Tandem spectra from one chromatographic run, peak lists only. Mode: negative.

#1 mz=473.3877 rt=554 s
473.390	100
219.083	38

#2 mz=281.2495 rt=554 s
281.249	100
268.303	4

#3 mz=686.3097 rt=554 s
126.906	100
312.290	28
641.575	19
684.321	13

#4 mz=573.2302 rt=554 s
126.905	100
509.262	3
241.217	3

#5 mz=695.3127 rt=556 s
695.313	100
126.906	3
447.134	2
475.833	1
653.305	1
448.142	1
569.089	1
285.130	1
438.198	1
198.840	1
640.794	1

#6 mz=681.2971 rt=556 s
681.297	100
126.905	12
653.292	4
447.131	2
391.665	2
432.697	2
116.928	2

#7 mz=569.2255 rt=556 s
156.998	100
126.904	94
257.162	87
415.158	55

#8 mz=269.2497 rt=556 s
269.249	100

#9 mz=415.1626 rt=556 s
276.917	100

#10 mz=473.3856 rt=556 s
473.387	100
473.341	17

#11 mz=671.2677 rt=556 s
126.905	100
671.268	35
227.203	28

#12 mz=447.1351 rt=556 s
447.135	100

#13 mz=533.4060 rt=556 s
473.386	100
126.905	63
474.390	35
475.385	10

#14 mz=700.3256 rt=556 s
312.291	100
126.906	53
641.576	43
313.295	26
476.275	23
496.282	22
698.322	15
264.992	14
516.289	13
642.575	9
517.287	8
305.006	6
497.287	5
288.777	5
477.283	5
310.276	4
245.985	4

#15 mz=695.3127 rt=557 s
695.313	100
126.905	6
127.040	1
447.140	1
305.253	1
252.043	1
422.284	1
427.194	1

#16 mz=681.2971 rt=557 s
681.296	100
126.905	27
653.296	6
447.131	5
285.248	3
654.301	3
448.136	3

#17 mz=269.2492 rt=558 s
269.248	100

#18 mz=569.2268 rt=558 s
126.905	100
415.166	16

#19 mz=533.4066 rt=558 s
473.386	100
126.905	61
474.390	23
475.392	10
387.279	5

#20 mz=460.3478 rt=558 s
443.354	100

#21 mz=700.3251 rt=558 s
312.292	100
126.905	77
641.570	21
313.295	17
516.292	15
476.276	14
496.284	11
264.990	9
642.575	9
284.996	8
477.281	7
540.273	7
305.005	6
404.943	6
517.294	6
456.269	5
274.997	5
119.048	5

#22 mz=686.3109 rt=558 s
126.905	100
312.292	46
255.233	16
641.576	15

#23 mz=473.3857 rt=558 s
473.383	100
219.080	20

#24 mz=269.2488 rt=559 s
269.249	100

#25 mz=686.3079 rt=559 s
312.291	100
126.907	99
641.574	76
476.271	32
310.166	31

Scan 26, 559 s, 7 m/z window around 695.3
695.314	100
696.316	43
697.321	14
126.905	13

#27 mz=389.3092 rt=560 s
329.290	100
221.156	91
126.907	74

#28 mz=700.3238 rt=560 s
312.292	100
641.573	40
126.905	37
496.285	16
456.269	16
476.278	14
516.289	13
642.577	12
313.290	11
284.997	10
305.004	7
369.301	6
560.275	6
314.299	6
517.295	5

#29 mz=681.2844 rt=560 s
126.905	100
653.314	8

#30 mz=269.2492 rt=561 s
269.249	100

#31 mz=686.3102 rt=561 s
126.905	100
641.577	33
312.289	25
126.881	20
516.285	17
517.296	15

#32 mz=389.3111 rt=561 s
329.288	100

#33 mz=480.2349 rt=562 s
126.906	100
270.237	7

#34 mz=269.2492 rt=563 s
269.248	100
269.263	23

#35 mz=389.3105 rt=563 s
329.290	100

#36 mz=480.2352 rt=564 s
126.906	100

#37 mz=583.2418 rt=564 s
255.234	100
126.906	77
227.203	35
254.225	29

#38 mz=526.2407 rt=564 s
126.905	100
172.911	8

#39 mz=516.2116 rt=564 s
126.905	100

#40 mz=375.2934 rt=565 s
331.189	100

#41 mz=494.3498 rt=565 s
138.056	100
363.184	33
164.036	22
433.262	17
435.296	10
139.059	9
126.907	8

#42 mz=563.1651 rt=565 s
126.905	100
255.234	6
509.262	3
264.023	3

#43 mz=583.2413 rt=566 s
255.233	100
126.906	78
429.173	28
156.993	27
271.169	24

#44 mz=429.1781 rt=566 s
365.164	100
274.105	45

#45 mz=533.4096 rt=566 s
473.386	100
126.906	53
474.388	33
458.343	7
475.385	6
463.370	5
387.268	5
433.310	4
457.358	4
487.390	4

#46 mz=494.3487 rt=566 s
138.055	100
363.187	77
433.265	54
364.187	32
164.033	30
123.031	29
434.260	19
494.347	18

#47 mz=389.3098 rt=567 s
329.289	100

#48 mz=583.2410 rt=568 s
255.234	100
126.905	89
271.179	33
430.178	20
272.185	18
273.172	18

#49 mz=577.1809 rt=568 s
126.905	100

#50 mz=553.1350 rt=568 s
126.906	100
196.844	7
256.236	5
534.358	4

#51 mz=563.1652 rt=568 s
126.905	100

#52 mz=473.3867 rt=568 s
473.388	100
126.905	29

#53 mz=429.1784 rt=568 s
365.166	100
324.253	71

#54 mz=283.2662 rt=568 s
283.264	100
191.300	17

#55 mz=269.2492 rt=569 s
269.248	100
251.240	5

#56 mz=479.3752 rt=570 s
126.905	100

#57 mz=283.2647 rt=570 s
283.264	100
282.251	12

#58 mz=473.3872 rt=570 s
473.388	100
219.086	16
457.348	13

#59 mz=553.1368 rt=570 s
126.905	100
534.355	11
165.021	6
341.252	6

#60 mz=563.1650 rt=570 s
126.905	100
206.947	3
172.910	2

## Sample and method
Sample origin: Asparagopsis taxiformis
Acquired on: Bruker timsTOF
Sampling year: 2022
Time: Summer
Material: gametophyte thalli
This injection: site: Bat galim; chromatography: Reversed phase; Phenomenex Kinetex C18 (50 x 2.1mm,1.7um)
Project: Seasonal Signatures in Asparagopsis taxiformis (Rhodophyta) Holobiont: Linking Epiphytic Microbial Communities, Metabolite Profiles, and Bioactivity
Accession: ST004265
